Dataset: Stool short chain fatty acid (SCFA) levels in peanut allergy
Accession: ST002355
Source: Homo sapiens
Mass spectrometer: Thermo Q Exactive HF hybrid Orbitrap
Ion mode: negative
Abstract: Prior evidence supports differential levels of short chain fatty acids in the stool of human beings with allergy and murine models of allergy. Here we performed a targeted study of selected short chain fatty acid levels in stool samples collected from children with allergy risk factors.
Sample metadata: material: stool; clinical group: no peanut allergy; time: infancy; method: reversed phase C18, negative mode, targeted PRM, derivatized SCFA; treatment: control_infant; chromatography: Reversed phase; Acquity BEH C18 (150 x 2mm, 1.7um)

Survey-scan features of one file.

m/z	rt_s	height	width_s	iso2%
300.919	390	3.9e3	8	-
365.889	390	4.5e3	11	-
257.819	391	3.8e3	7	-
219.052	391	4.0e3	2	-
265.851	391	7.9e3	63	-
432.114	391	5.2e3	2	-
276.922	391	4.6e3	20	-
204.937	391	4.5e3	11	-
268.907	391	3.9e3	10	-
207.919	392	5.9e3	6	-
252.099	392	1.3e4	3	-
340.886	392	4.2e3	14	-
314.874	392	4.2e3	6	-
196.944	392	3.8e3	6	-
366.092	392	1.0e4	3	-
332.932	392	4.1e3	12	-
155.931	392	3.9e3	12	-
154.946	392	3.8e3	10	-
360.975	393	3.9e3	3	-
298.942	393	3.9e3	5	-
319.984	394	5.1e3	4	-
284.925	394	4.0e3	23	-
206.057	394	2.1e4	3	-
172.929	394	4.2e3	34	-
334.066	394	4.2e3	3	-
316.875	394	3.8e3	6	-
190.904	394	3.7e3	7	-
196.947	395	1.6e4	15	-
157.872	395	7.5e3	8	-
278.079	395	4.9e3	4	-
319.888	395	4.0e3	4	-
342.948	395	4.0e3	2	-
392.072	395	8.7e3	3	-
174.996	395	7.1e3	3	-
249.030	395	6.2e3	3	-
181.016	395	5.7e3	3	-
336.041	395	5.5e3	3	-
329.839	395	5.1e3	35	-
172.982	395	3.8e3	3	-
255.922	395	5.6e3	41	-
395.909	395	4.4e3	14	-
430.929	395	4.2e3	31	-
330.900	395	9.7e3	66	-
227.038	395	4.8e3	1	-
298.888	396	4.1e3	12	-
244.888	396	3.7e3	11	-
186.113	396	4.0e3	4	-
328.895	396	3.7e3	19	-
437.849	396	5.0e3	48	-
327.860	396	3.7e3	6	-
207.919	396	6.1e3	17	-
163.039	396	4.9e3	25	-
398.887	396	4.3e3	25	-
243.956	396	3.8e3	5	-
339.100	397	4.0e3	2	-
183.913	397	4.1e3	9	-
291.875	397	4.9e3	34	-
155.071	397	4.1e3	10	-
271.925	397	4.1e3	2	-
283.929	397	4.0e3	4	-
356.888	397	4.0e3	15	-
337.116	397	1.4e4	3	-
195.066	397	5.7e3	3	-
181.016	397	5.4e3	4	-
212.020	397	4.6e3	25	-
276.063	397	4.2e3	2	-
159.886	397	3.9e3	14	-
238.083	398	1.7e4	3	-
451.109	398	9.6e3	3	-
235.990	398	8.7e3	4	-
352.077	398	7.8e3	2	-
174.996	398	7.6e3	4	-
249.030	398	6.1e3	5	-
227.038	398	4.2e3	2	-
162.912	398	3.9e3	4	-
196.946	399	1.4e4	4	-
268.094	399	8.6e3	3	-
379.090	399	6.2e3	3	-
384.082	399	6.1e3	3	-
218.970	399	4.5e3	16	-
256.921	399	4.0e3	7	-
445.191	399	8.2e3	2	-
352.071	399	5.0e3	3	-
438.874	399	3.8e3	2	-
280.094	399	7.9e3	3	-
382.087	399	5.9e3	2	-
201.113	399	3.9e3	26	-
261.893	400	3.8e3	30	-
211.046	400	3.8e3	3	-
309.964	400	6.6e3	3	-
252.099	400	2.1e4	4	-
342.948	400	3.9e3	5	-
363.876	400	3.8e3	31	-
366.092	401	9.8e3	4	-
348.084	401	2.0e4	3	-
196.946	401	1.3e4	2	-
414.056	401	9.1e3	3	-
338.055	401	5.0e3	3	-
215.092	401	4.9e3	18	-
416.072	401	2.1e4	3	-
370.066	401	8.3e3	3	-
174.997	401	6.4e3	2	-
181.016	401	5.0e3	2	-
300.063	401	4.9e3	4	-
464.879	402	4.5e3	23	-
274.961	402	3.9e3	15	-
248.891	402	5.7e3	6	-
172.982	402	4.2e3	15	-
271.119	402	4.0e3	8	-
167.071	402	3.9e3	9	-
234.052	403	7.1e3	3	-
249.031	403	5.4e3	5	-
319.984	403	4.2e3	14	-
386.232	403	1.9e4	2	-
343.894	403	3.9e3	4	-
158.014	403	3.9e3	2	-
208.973	403	3.8e3	19	-
422.208	403	6.9e3	2	-
235.990	404	8.8e3	3	-
499.217	404	7.8e3	3	-
189.921	404	5.6e3	23	-
181.016	404	5.4e3	3	-
449.227	404	4.8e3	3	-
254.906	404	4.2e3	4	-
244.960	404	3.8e3	6	-
174.997	404	7.2e3	3	-
238.047	404	5.9e3	3	-
365.889	404	4.3e3	4	-
300.920	404	4.1e3	12	-
231.087	404	4.6e3	15	-
438.874	404	4.4e3	10	-
287.913	404	4.1e3	6	-
244.888	404	3.9e3	9	-
160.915	404	4.3e3	22	-
199.097	405	8.6e3	51	-
382.087	405	6.6e3	3	-
286.913	405	5.8e3	28	-
208.961	405	4.2e3	8	-
257.909	405	9.2e3	29	-
411.855	405	4.9e3	13	-
249.031	405	7.0e3	4	-
237.908	405	3.8e3	9	-
316.888	405	3.8e3	6	-
196.947	405	1.3e4	9	-
169.086	405	3.8e3	4	-
478.150	406	8.2e3	2	-
235.990	406	8.6e3	3	-
228.903	406	8.2e3	65	-
201.906	406	5.9e3	64	-
181.016	406	5.3e3	3	-
355.894	406	3.9e3	11	-
167.836	406	9.4e3	59	-
174.996	406	6.7e3	3	-
324.883	406	4.3e3	20	-
154.014	406	6.5e3	5	-
292.058	407	5.4e3	4	-
395.909	407	4.8e3	8	-
209.079	407	1.0e4	19	-
319.105	407	9.1e3	3	-
255.822	407	3.8e3	2	-
324.084	407	7.6e3	3	-
248.891	407	5.9e3	3	-
292.131	407	5.3e3	3	-
198.113	407	4.2e3	8	-
323.910	408	5.6e3	54	-
436.878	408	6.1e3	62	-
298.888	409	3.9e3	14	-
218.934	409	4.1e3	13	-
196.894	409	3.7e3	8	-
249.031	409	5.6e3	6	-
163.897	409	5.3e3	51	-
254.906	409	5.0e3	5	-
343.894	409	4.5e3	3	-
241.914	409	5.2e3	25	-
227.038	409	4.6e3	3	-
210.950	409	4.0e3	12	-
213.918	409	3.7e3	4	-
297.153	410	9.8e3	24	-
369.861	410	4.4e3	18	-
194.946	410	3.8e3	3	-
165.030	410	1.2e4	4	-
315.059	410	1.1e4	4	-
350.951	410	9.7e3	4	-
180.931	410	5.1e3	2	-
261.893	410	4.1e3	5	-
348.954	410	1.7e4	4	-
288.040	410	1.2e4	5	-
235.990	410	8.9e3	4	-
174.996	410	7.0e3	4	-
181.016	410	5.7e3	6	-
155.045	410	4.2e3	17	-
401.147	410	4.0e3	2	-
279.024	411	4.2e3	3	-
267.848	411	5.7e3	62	-
316.875	411	3.9e3	9	-
278.115	411	9.3e3	2	-
258.039	411	6.4e3	7	-
253.060	411	4.8e3	4	-
275.994	411	3.7e3	4	-
223.902	412	6.3e3	8	-
166.943	412	5.5e3	63	-
343.122	412	4.3e3	5	-
173.118	412	4.0e3	23	-
387.115	412	3.9e3	3	-
178.025	412	9.6e3	5	-
334.141	412	9.5e3	3	-
237.925	412	6.0e3	3	-
290.037	412	5.7e3	4	-
321.054	412	4.8e3	4	-
400.910	412	9.8e3	67	-
180.929	412	6.9e3	8	-
193.932	412	5.4e3	14	-
278.078	413	1.3e4	3	-
235.991	413	8.5e3	3	-
401.926	413	7.7e3	65	-
387.876	413	5.9e3	41	-
166.014	413	5.3e3	7	-
193.050	413	4.8e3	6	-
188.100	413	7.9e3	21	-
171.102	413	6.6e3	25	-
268.907	413	5.0e3	5	-
291.875	413	4.5e3	3	-
241.054	413	2.3e4	26	-
354.033	413	6.9e3	2	-
180.812	413	3.9e3	3	-
301.120	414	1.4e4	5	-
229.937	414	7.3e3	3	-
193.926	414	6.1e3	8	-
292.987	414	1.0e4	5	-
330.105	414	7.1e3	2	-
345.183	414	2.3e4	4	-
289.121	414	1.4e4	4	-
235.861	414	1.0e4	6	-
312.996	414	8.4e3	3	-
234.761	415	1.5e4	8	-
153.052	415	2.2e4	3	-
494.002	415	1.7e4	4	-
250.072	415	1.6e4	5	-
229.108	415	1.4e4	39	-
311.169	415	1.4e4	5	-
176.817	415	1.3e4	7	-
162.982	415	1.2e4	5	-
182.899	415	1.1e4	32	-
257.919	415	1.1e4	9	-
484.124	415	9.9e3	2	-
232.764	415	2.2e4	10	-
394.891	415	1.8e4	3	-
362.941	415	1.7e4	9	-
482.128	415	1.4e4	4	-
337.969	415	1.4e4	6	-
488.130	415	1.4e4	3	-
275.094	415	1.3e4	5	-
323.030	415	1.3e4	5	-
480.127	415	1.2e4	2	-
359.871	415	1.2e4	4	-
356.031	415	1.1e4	3	-
210.875	415	1.0e4	3	-
411.894	415	7.2e3	3	-
317.025	416	2.2e4	4	-
388.012	416	1.7e4	4	-
211.091	416	1.6e4	4	-
415.986	416	1.4e4	3	-
246.965	416	1.2e4	10	-
221.903	416	1.0e4	54	-
424.019	416	1.0e4	4	-
159.981	416	9.2e3	6	-
176.951	416	8.9e3	23	-
327.204	416	2.0e4	4	-
196.947	416	2.0e4	2	-
322.022	416	1.9e4	4	-
313.029	416	1.1e4	2	-
188.933	417	2.1e4	8	-
230.766	417	1.7e4	8	-
258.103	417	1.5e4	3	-
329.143	417	1.4e4	6	-
156.066	417	1.3e4	3	-
383.017	417	1.1e4	5	-
433.872	417	1.3e4	3	-
169.091	417	1.3e4	4	-
152.046	417	1.3e4	4	-
228.964	417	1.2e4	3	-
174.914	417	1.2e4	8	-
458.162	417	2.2e4	2	-
185.916	417	1.1e4	4	-
296.089	417	8.4e3	2	-
180.930	417	8.4e3	3	-
440.890	417	6.4e3	3	-
417.153	417	1.9e4	3	-
153.932	417	9.0e3	14	-
185.006	417	8.6e3	2	-
436.878	417	8.2e3	6	-
247.050	418	2.3e4	4	-
226.918	418	1.7e4	12	-
309.880	418	1.1e4	49	-
157.871	418	1.1e4	11	-
316.000	418	1.1e4	3	-
327.921	418	1.0e4	7	-
488.970	418	8.7e3	2	-
307.969	418	1.3e4	3	-
209.935	418	1.1e4	67	-
180.923	418	1.1e4	10	-
218.982	418	1.0e4	41	-
265.031	418	1.0e4	4	-
309.870	418	9.4e3	33	-
181.947	418	9.3e3	19	-
294.915	418	9.0e3	4	-
165.066	418	1.7e4	3	-
314.993	418	1.5e4	4	-
308.959	418	1.3e4	3	-
468.897	418	1.1e4	1	-
198.530	418	1.0e4	1	-
190.888	418	9.6e3	25	-
174.997	418	8.5e3	10	-
203.218	418	8.4e3	2	-
326.009	418	7.6e3	2	-
211.097	418	7.1e3	14	-
191.931	418	7.0e3	2	-
166.014	418	4.9e3	65	-
298.105	419	1.7e4	3	-
305.972	419	1.6e4	4	-
322.905	419	1.0e4	7	-
453.130	419	9.9e3	2	-
369.906	419	7.5e3	2	-
243.124	419	7.3e3	5	-
333.899	419	1.8e4	8	-
338.136	419	1.6e4	3	-
306.041	419	1.4e4	3	-
235.990	419	1.1e4	7	-
277.877	419	1.1e4	65	-
370.887	419	1.0e4	5	-
250.888	419	9.0e3	6	-
150.982	419	8.8e3	6	-
161.893	419	8.3e3	3	-
257.919	419	8.2e3	66	-
159.893	419	8.1e3	20	-
322.887	419	7.4e3	7	-
182.921	419	6.8e3	25	-
424.819	419	6.5e3	31	-
285.081	419	5.8e3	6	-
207.051	419	5.0e3	2	-
255.082	419	1.3e4	2	-
302.899	419	1.3e4	66	-
157.872	419	9.6e3	4	-
287.906	419	9.5e3	6	-
464.879	419	6.0e3	10	-
188.100	419	5.3e3	9	-
267.909	419	1.1e4	65	-
427.859	419	8.7e3	3	-
201.113	419	7.5e3	2	-
295.080	419	6.5e3	27	-
198.079	419	5.8e3	4	-
343.122	419	5.6e3	4	-
163.039	419	5.2e3	56	-
298.943	419	4.5e3	4	-
247.924	420	1.4e4	66	-
226.997	420	1.3e4	136	-
296.890	420	8.0e3	32	-
209.919	420	6.8e3	15	-
187.014	420	5.7e3	63	-
193.050	420	5.1e3	17	-
172.936	420	4.3e3	17	-
283.954	420	3.8e3	3	-
265.851	420	1.0e4	1	-
224.921	420	9.4e3	65	-
244.948	420	5.5e3	38	-
187.934	420	5.2e3	63	-
261.893	420	5.0e3	9	-
316.897	420	5.0e3	3	-
183.913	420	4.9e3	13	-
352.873	420	4.4e3	26	-
166.926	420	6.7e3	7	-
343.894	420	5.5e3	3	-
236.912	420	3.7e3	2	-
304.918	421	7.0e3	5	-
286.912	421	5.9e3	6	-
222.899	421	5.8e3	45	-
273.919	421	1.2e4	32	-
169.050	421	4.9e3	59	-
268.907	421	4.8e3	5	-
323.901	421	4.8e3	3	-
184.895	421	4.5e3	5	-
430.929	421	4.5e3	2	-
355.894	421	3.7e3	7	-
417.925	421	5.0e3	36	-
154.898	421	4.9e3	24	-
268.094	421	3.9e3	1	-
377.867	422	3.9e3	17	-
209.833	422	3.9e3	9	-
319.984	422	3.9e3	6	-
252.997	422	9.3e3	65	-
430.087	422	7.7e3	3	-
257.103	422	5.3e3	28	-
382.087	422	4.6e3	2	-
342.825	422	4.1e3	5	-
213.911	422	3.8e3	3	-
356.888	422	3.7e3	3	-
213.055	422	1.7e4	3	-
185.043	422	8.1e3	33	-
387.876	422	5.6e3	62	-
234.934	422	4.6e3	39	-
